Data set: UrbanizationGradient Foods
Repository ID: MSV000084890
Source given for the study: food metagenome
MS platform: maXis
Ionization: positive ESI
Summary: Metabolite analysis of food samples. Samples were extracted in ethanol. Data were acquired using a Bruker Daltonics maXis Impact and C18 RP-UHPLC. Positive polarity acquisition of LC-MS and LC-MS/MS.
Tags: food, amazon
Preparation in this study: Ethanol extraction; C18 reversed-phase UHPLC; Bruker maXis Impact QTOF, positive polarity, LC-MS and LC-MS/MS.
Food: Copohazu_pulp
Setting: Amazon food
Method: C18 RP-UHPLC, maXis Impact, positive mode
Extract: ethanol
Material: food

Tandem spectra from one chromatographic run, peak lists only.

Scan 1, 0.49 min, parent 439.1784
strong (>30%): 231.084
medium (5-30%): 261.094 259.040 232.089 230.033 229.031
weak (<5%): 262.091 231.039

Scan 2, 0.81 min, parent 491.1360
strong (>30%): 257.063
medium (5-30%): 259.077 258.066
weak (<5%): 256.061

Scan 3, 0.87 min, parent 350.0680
strong (>30%): 240.038 203.020 191.021 189.005 166.002 157.025 153.011 148.020 143.009 134.004 120.007
medium (5-30%): 295.032 267.003 248.993 226.023 219.033 217.034 214.022 210.027 209.033 205.017 196.014 194.016 190.031 182.014 180.001 177.007 173.009 169.024 168.000 158.995 156.997 155.008 146.004 144.007 111.003

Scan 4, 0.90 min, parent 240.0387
strong (>30%): 157.050 139.002 129.018 111.006
medium (5-30%): 157.014 140.005 133.049 120.007 115.039 68.999
weak (<5%): 205.000 185.045 177.007 162.991 158.997 158.054 143.006 140.986 134.004 130.021 124.991 115.004 113.000 107.017 101.996 98.013 87.008

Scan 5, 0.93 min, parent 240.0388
strong (>30%): 139.002 111.006
medium (5-30%): 185.043 158.996 157.049 157.014 140.004 133.049 129.018 120.007 115.038 107.018 98.013 68.998
weak (<5%): 205.003 202.986 195.016 186.991 179.022 177.008 168.980 166.965 166.001 162.990 158.017 144.981 143.004 140.985 134.005 133.015 130.022 124.996 122.004 115.004 101.999 87.008

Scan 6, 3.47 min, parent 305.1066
strong (>30%): 210.066 168.035 154.021 142.038 140.005 128.022 114.007
medium (5-30%): 255.042 247.045 237.030 227.008 219.018 209.030 208.998 196.047 191.023 190.986 182.033 177.026 173.010 172.975 163.005 149.009 145.017 142.001 133.035 127.015 126.007 123.014 119.018 117.003 105.002 104.013 95.996
weak (<5%): 205.058 119.003

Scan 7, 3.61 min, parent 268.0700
strong (>30%): 157.049 133.049
medium (5-30%): 251.043 235.013 205.000 191.022 186.991 177.007 171.041 162.992 158.994 158.053 148.021 144.980 144.007 143.008 140.984 139.002 134.004 129.018 124.998 122.004 120.007 115.039 111.004 107.017
weak (<5%): 233.032 206.977 187.027 181.001 166.001 153.010 146.004 133.017 125.017 98.012

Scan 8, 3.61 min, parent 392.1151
strong (>30%): 268.069 231.051 217.036 171.041 157.026 143.009
medium (5-30%): 281.054 254.055 247.064 233.048 224.043 219.033 210.029 208.032 205.036 204.045 203.019 196.031 187.027 182.015 180.017 173.010 171.013 169.024 167.030 166.002 162.036 153.013 150.035 148.021 146.004 144.008 134.022 134.005 125.019 120.007

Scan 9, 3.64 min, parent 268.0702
strong (>30%): 157.049 133.049 120.008
medium (5-30%): 251.048 235.010 187.031 157.027 148.015 143.009 139.002 134.022 134.004 129.018 122.006 115.038 112.999 111.005 101.996
weak (<5%): 253.024 233.035 220.993 205.039 191.022 171.036 171.018 167.029 165.999 161.010 158.996 158.050 146.003 140.008 134.050 116.039 89.009 68.997

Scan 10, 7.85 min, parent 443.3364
strong (>30%): 443.333
medium (5-30%): 314.278 155.007 127.015

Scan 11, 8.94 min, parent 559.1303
strong (>30%): 559.132
medium (5-30%): 357.068 225.062 223.063
weak (<5%): 374.107 373.102 358.070 356.073 301.210 301.055 300.061 299.066 287.008 286.012 285.009 282.053 227.036 224.065

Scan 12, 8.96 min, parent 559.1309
strong (>30%): 559.131
medium (5-30%): 357.065 301.060 225.055 223.061
weak (<5%): 361.029 358.069 356.073 355.069 302.058 300.059 299.063 287.007 286.004 285.012 283.044 281.051 227.039 226.041 224.062

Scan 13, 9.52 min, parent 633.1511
strong (>30%): 633.150
medium (5-30%): 361.027 357.066 356.070 355.072 301.060 299.063 285.010 225.057 223.062
weak (<5%): 431.087 430.089 375.077 373.095 372.102 371.101 362.022 360.029 359.066 359.031 358.067 343.016 305.021 302.064 300.062 297.088 288.004 287.006 286.011 283.045 227.039 226.044 224.063 167.056 149.044 73.047

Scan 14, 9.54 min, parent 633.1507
strong (>30%): 633.151
medium (5-30%): 361.025 358.071 357.067 356.068 355.071 301.061 300.059 299.062 287.009 286.011 285.011 225.063 225.044 223.063
weak (<5%): 431.087 429.093 374.093 373.102 372.103 371.100 360.031 359.066 359.029 302.059 282.048 227.041 226.041 224.065 168.058 167.055 73.049

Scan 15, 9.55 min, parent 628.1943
strong (>30%): 359.029 356.070 355.070 299.063 285.008 223.063
medium (5-30%): 430.092 429.090 373.083 372.106 371.103 361.025 360.026 357.067 303.021 301.056 300.060 297.083 286.010 281.051 266.996 226.042 225.043 224.064 167.054
weak (<5%): 431.097 362.029 343.005 341.012 287.003 149.043 115.085 91.058 73.047

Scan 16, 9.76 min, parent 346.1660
strong (>30%): 167.993
medium (5-30%): 346.166 234.038 208.025 169.988 168.994 166.985 137.132 123.117 109.101 95.086 81.070
weak (<5%): 209.027 200.052 136.022 83.086

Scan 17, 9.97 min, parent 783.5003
strong (>30%): 783.503 184.073
medium (5-30%): 185.074
weak (<5%): 519.297 505.284

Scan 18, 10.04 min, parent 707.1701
strong (>30%): 707.169
medium (5-30%): 705.617 704.618 357.070 356.072 355.069 301.060 299.062 223.063
weak (<5%): 571.473 432.088 431.085 430.088 429.088 373.096 372.107 371.102 362.028 361.024 360.028 359.065 359.029 358.069 342.018 300.060 298.085 297.084 287.008 286.014 285.008 283.051 227.041 226.041 225.045 224.064 167.053

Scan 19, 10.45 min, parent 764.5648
strong (>30%): 764.566
weak (<5%): 184.073

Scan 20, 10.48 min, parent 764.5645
strong (>30%): 764.566
weak (<5%): 482.308 327.294 184.072

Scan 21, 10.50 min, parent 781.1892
strong (>30%): 781.188
medium (5-30%): 373.100 361.026 359.028 358.070 357.067 356.070 355.070 301.059 300.065 299.060 285.008 223.062 184.073
weak (<5%): 447.122 431.086 430.083 429.084 372.100 371.100 362.024 360.029 343.019 341.019 303.018 297.082 287.006 286.010 281.052 227.041 225.059 224.063 167.056 149.043 91.056 73.047

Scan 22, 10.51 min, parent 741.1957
strong (>30%): 299.061 262.252
medium (5-30%): 724.570 562.516 545.511 544.509 429.089 415.036 361.027 360.026 359.028 355.072 344.977 341.019 301.059 300.287 300.063 281.052 280.264 263.257 250.252 239.095 225.044 167.054 149.045 147.066
weak (<5%): 563.520 546.520 532.509 430.090 416.036 285.009 245.229 240.096 233.228 221.086

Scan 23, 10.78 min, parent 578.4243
strong (>30%): 515.370 514.372 486.343 248.074 220.040
medium (5-30%): 575.417 516.377 488.345 487.345 249.079 221.044

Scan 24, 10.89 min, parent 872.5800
strong (>30%): 872.576
weak (<5%): 707.450 649.416 635.459 591.382 533.333 341.192

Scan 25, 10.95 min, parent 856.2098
strong (>30%): 856.209
medium (5-30%): 431.087 373.096 372.102 371.101 361.029 360.030 359.026 358.068 357.069 356.071 355.069 301.057 300.065 299.063 285.006 225.060 223.064
weak (<5%): 447.115 446.121 445.121 433.088 432.086 430.084 429.091 375.081 374.096 362.023 359.064 302.063 297.081 287.009 286.010 282.055 224.065 167.057

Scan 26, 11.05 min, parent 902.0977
strong (>30%): 902.100
weak (<5%): 899.628 879.604 879.097 824.544 823.518 765.497 707.460 649.407 602.548 591.375 533.335 475.292 417.240 87.042

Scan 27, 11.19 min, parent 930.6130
strong (>30%): 930.620
medium (5-30%): 475.287
weak (<5%): 823.544 707.453 87.044

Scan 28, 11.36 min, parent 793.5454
strong (>30%): 793.543
medium (5-30%): 791.556 617.506 537.306 511.277
weak (<5%): 790.503

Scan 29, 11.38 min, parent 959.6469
strong (>30%): 959.642
medium (5-30%): 793.542
weak (<5%): 904.759 903.733 824.541 707.462 603.541 591.376 475.296

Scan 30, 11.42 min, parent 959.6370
strong (>30%): 959.639
medium (5-30%): 957.652 903.735 533.330
weak (<5%): 765.499 649.415 591.376 475.288 159.135 87.044

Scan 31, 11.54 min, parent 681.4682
strong (>30%): 614.478 613.480
medium (5-30%): 679.408 667.644 666.650 615.493 300.285 282.278 264.269

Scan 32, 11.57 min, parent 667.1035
strong (>30%): 667.105
medium (5-30%): 652.106 651.780

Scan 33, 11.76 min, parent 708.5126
strong (>30%): 664.458 663.456 608.393 607.392 552.333 551.330 495.266
medium (5-30%): 665.459 609.397 553.336 496.271 439.204
weak (<5%): 708.512 551.247 497.267 440.202

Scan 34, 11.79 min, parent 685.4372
strong (>30%): 685.437

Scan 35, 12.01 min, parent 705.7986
strong (>30%): 705.799
medium (5-30%): 690.804 663.455 607.391 551.329 495.259
weak (<5%): 664.446 597.397 568.365 552.317

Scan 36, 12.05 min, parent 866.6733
strong (>30%): 866.669

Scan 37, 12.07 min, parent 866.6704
strong (>30%): 866.670

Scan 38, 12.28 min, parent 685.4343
strong (>30%): 685.436
medium (5-30%): 683.449

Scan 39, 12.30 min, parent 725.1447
strong (>30%): 725.146 685.440
medium (5-30%): 709.807 709.483 686.439
weak (<5%): 687.445

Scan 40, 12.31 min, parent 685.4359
strong (>30%): 685.436
medium (5-30%): 683.433
